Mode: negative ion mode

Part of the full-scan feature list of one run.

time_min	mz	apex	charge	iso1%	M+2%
6.00	492.118	1.1e3	1	23	22
6.00	953.253	5.2e2	1	47	-
6.00	578.052	4.1e2	1	20	54
6.00	1011.172	3.8e2	-	-	-
6.00	480.126	3.8e2	-	-	-
6.00	532.050	2.9e2	-	-	-
6.00	604.007	2.8e2	1	25	-
6.00	1010.174	2.4e2	-	-	-
6.00	602.009	1.9e2	-	-	-
6.00	575.046	1.8e2	1	33	-
6.00	534.045	1.7e2	-	-	-
6.00	601.010	1.5e2	-	-	-
6.00	556.086	1.5e2	-	-	-
6.00	598.008	1.1e2	-	-	-
6.00	600.006	1.0e2	-	-	-
6.00	572.053	6.5e1	-	-	-
6.00	1025.169	5.2e1	-	-	-
6.00	722.965	4.3e1	-	-	-
6.00	976.245	4.3e1	-	-	-
6.00	1060.167	2.7e1	-	-	-
6.00	483.266	1.9e1	-	-	-
6.02	594.052	3.3e1	-	-	-
6.02	1059.179	3.2e1	-	-	-
6.02	622.014	2.8e1	-	-	-
6.04	365.086	3.4e1	-	-	-
6.05	591.189	6.3e1	-	-	-
6.07	143.905	3.2e1	-	-	-
6.19	435.236	4.7e1	-	-	-
6.21	250.949	2.0e1	-	-	-
6.21	145.905	1.9e1	-	-	-
6.24	248.947	1.9e1	-	-	-
6.27	492.110	2.1e1	-	-	-
6.29	507.275	5.5e1	-	-	-
6.29	158.898	3.9e1	-	-	-
6.29	144.901	2.7e1	-	-	-
6.31	643.129	2.0e1	-	-	-
6.31	462.257	1.9e1	-	-	-
6.38	306.086	3.0e1	-	-	-
6.38	115.923	2.5e1	-	-	-
6.44	156.899	5.4e1	-	-	-
6.44	605.366	2.0e1	-	-	-
6.46	144.905	2.6e1	-	-	-
6.53	140.903	2.2e1	-	-	-
6.55	465.246	3.6e1	-	-	-
6.56	145.902	2.0e1	-	-	-
6.58	603.345	2.4e1	-	-	-
6.72	143.902	2.5e1	-	-	-
6.73	605.377	2.3e1	-	-	-
6.77	164.900	4.9e1	-	-	-
6.77	158.895	3.5e1	-	-	-
6.82	137.012	2.0e1	-	-	-
6.84	246.942	1.9e1	-	-	-
6.85	479.265	2.4e2	1	22	9
6.85	115.922	1.9e1	-	-	-
6.87	437.248	2.4e1	-	-	-
6.90	579.175	1.8e1	-	-	-
6.92	495.266	2.0e1	-	-	-
7.02	248.946	2.1e1	-	-	-
7.07	495.254	1.9e1	-	-	-
7.09	116.929	5.1e1	-	-	-
7.13	148.905	2.3e1	-	-	-
7.18	158.897	3.5e1	-	-	-
7.18	393.112	2.0e1	-	-	-
7.21	146.902	4.2e1	-	-	-
7.23	144.903	2.7e1	-	-	-
7.30	146.905	3.4e1	-	-	-
7.33	115.923	3.1e1	-	-	-
7.35	144.899	2.4e1	-	-	-
7.36	476.108	4.6e1	-	-	-
7.38	393.117	1.1e2	1	16	51
7.38	479.112	5.0e1	-	-	-
7.38	306.800	2.3e1	-	-	-
7.38	502.079	2.0e1	-	-	-
7.40	291.189	1.6e2	-	-	-
7.40	333.201	3.0e1	-	-	-
7.40	505.076	2.9e1	-	-	-
7.40	521.082	2.5e1	-	-	-
7.40	583.038	2.2e1	-	-	-
7.40	473.110	2.0e1	-	-	-
7.41	493.280	3.2e1	-	-	-
7.43	143.903	2.6e1	-	-	-
7.57	248.949	1.8e1	-	-	-
7.64	145.902	2.1e1	-	-	-
7.67	159.898	5.4e1	-	-	-
7.72	144.902	2.7e1	-	-	-
7.86	565.136	4.8e1	-	-	-
7.86	419.240	3.2e1	-	-	-
7.87	465.249	4.4e1	-	-	-
7.87	591.085	3.0e1	-	-	-
7.87	567.130	2.6e1	-	-	-
7.87	143.903	2.1e1	-	-	-
7.91	161.899	3.9e1	-	-	-
7.91	144.902	3.3e1	-	-	-
7.92	304.799	2.2e1	-	-	-
7.94	564.126	1.9e1	-	-	-
7.98	465.243	3.6e1	-	-	-
7.98	477.128	3.5e1	-	-	-
7.99	146.903	4.0e1	-	-	-
8.03	158.898	3.1e1	-	-	-
8.04	563.124	5.5e1	-	-	-
8.06	588.080	2.4e1	-	-	-
8.06	375.218	2.2e1	-	-	-
8.08	565.125	6.5e1	1	33	-
8.08	927.403	5.7e1	-	-	-
8.08	590.082	2.0e1	-	-	-
8.08	140.903	2.0e1	-	-	-
8.08	476.117	1.9e1	-	-	-
8.09	475.123	6.8e1	-	-	-
8.13	143.905	1.9e1	-	-	-
8.42	144.901	2.7e1	-	-	-
8.43	100.938	1.9e1	-	-	-
8.52	158.898	3.5e1	-	-	-
8.54	651.161	4.4e1	-	-	-
8.54	605.141	2.7e1	-	-	-
8.54	1099.472	1.9e1	-	-	-
8.55	649.159	4.6e1	-	-	-
8.55	461.254	3.7e1	-	-	-
8.69	461.248	3.1e1	-	-	-
8.69	653.157	2.4e1	-	-	-
8.71	561.163	2.4e1	-	-	-
8.74	603.153	2.8e1	-	-	-
8.76	164.901	4.1e1	-	-	-
8.76	146.938	1.9e1	-	-	-
8.81	144.899	2.6e1	-	-	-
9.03	678.027	2.9e1	-	-	-
9.05	635.031	8.7e1	-	-	-
9.05	637.032	5.8e1	-	-	-
9.05	146.901	2.9e1	-	-	-
9.05	782.961	2.3e1	-	-	-
9.06	530.099	1.4e2	-	-	-
9.06	531.087	7.3e1	-	-	-
9.06	159.898	4.9e1	-	-	-
9.06	526.097	3.6e1	-	-	-
9.06	631.003	3.5e1	-	-	-
9.06	630.003	2.0e1	-	-	-
9.08	639.022	2.1e1	-	-	-
9.08	676.006	2.0e1	-	-	-
9.11	160.897	5.4e1	-	-	-
9.11	164.898	3.9e1	-	-	-
9.11	679.010	2.0e1	-	-	-
9.13	156.899	4.1e1	-	-	-
9.13	144.903	2.1e1	-	-	-
9.13	140.901	1.9e1	-	-	-
9.18	293.182	8.9e1	-	-	-
9.20	236.112	5.9e1	-	-	-
9.20	221.160	2.8e1	-	-	-
9.28	146.905	2.5e1	-	-	-
9.32	161.897	3.2e1	-	-	-
9.35	137.012	2.2e1	-	-	-
9.42	164.900	3.2e1	-	-	-
9.44	142.898	1.8e1	-	-	-
9.57	156.898	3.8e1	-	-	-
9.57	144.903	2.0e1	-	-	-
9.61	368.986	6.4e1	-	-	-
9.69	146.902	3.0e1	-	-	-
9.79	145.905	1.9e1	-	-	-
9.85	161.900	3.0e1	-	-	-
9.91	164.899	2.4e1	-	-	-
10.00	140.903	1.8e1	-	-	-
10.02	143.903	2.2e1	-	-	-
10.07	164.896	3.0e1	-	-	-
10.20	164.900	3.0e1	-	-	-
10.20	137.013	1.8e1	-	-	-
10.30	164.897	3.8e1	-	-	-
10.36	140.903	1.9e1	-	-	-
10.39	100.936	2.4e1	-	-	-
10.46	159.898	3.6e1	-	-	-
10.53	100.935	2.3e1	-	-	-
10.53	145.904	1.9e1	-	-	-
10.54	146.902	3.2e1	-	-	-
10.66	146.904	2.5e1	-	-	-
10.70	418.985	2.2e1	-	-	-
10.78	158.897	2.6e1	-	-	-
10.85	137.012	1.8e1	-	-	-
11.04	158.896	2.2e1	-	-	-
11.09	117.928	2.1e1	-	-	-
11.14	161.901	2.3e1	-	-	-
11.17	162.897	5.2e1	-	-	-
11.21	164.899	2.5e1	-	-	-
11.21	100.936	2.5e1	-	-	-
11.24	146.904	2.3e1	-	-	-
11.33	140.904	2.0e1	-	-	-
11.39	137.011	2.3e1	-	-	-
11.44	117.932	2.1e1	-	-	-
11.48	160.896	3.2e1	-	-	-
11.48	161.895	1.9e1	-	-	-
11.53	146.902	2.3e1	-	-	-
11.61	144.900	1.9e1	-	-	-
11.63	159.900	2.5e1	-	-	-
11.77	265.155	5.9e1	-	-	-
11.80	156.898	2.7e1	-	-	-
11.80	117.932	2.1e1	-	-	-
11.85	159.896	2.9e1	-	-	-
11.85	146.904	2.5e1	-	-	-
11.85	485.291	1.9e1	-	-	-
11.90	164.895	2.5e1	-	-	-
11.99	100.937	2.3e1	-	-	-
12.01	144.927	2.1e1	-	-	-
12.04	164.898	1.8e1	-	-	-
12.07	160.897	3.5e1	-	-	-
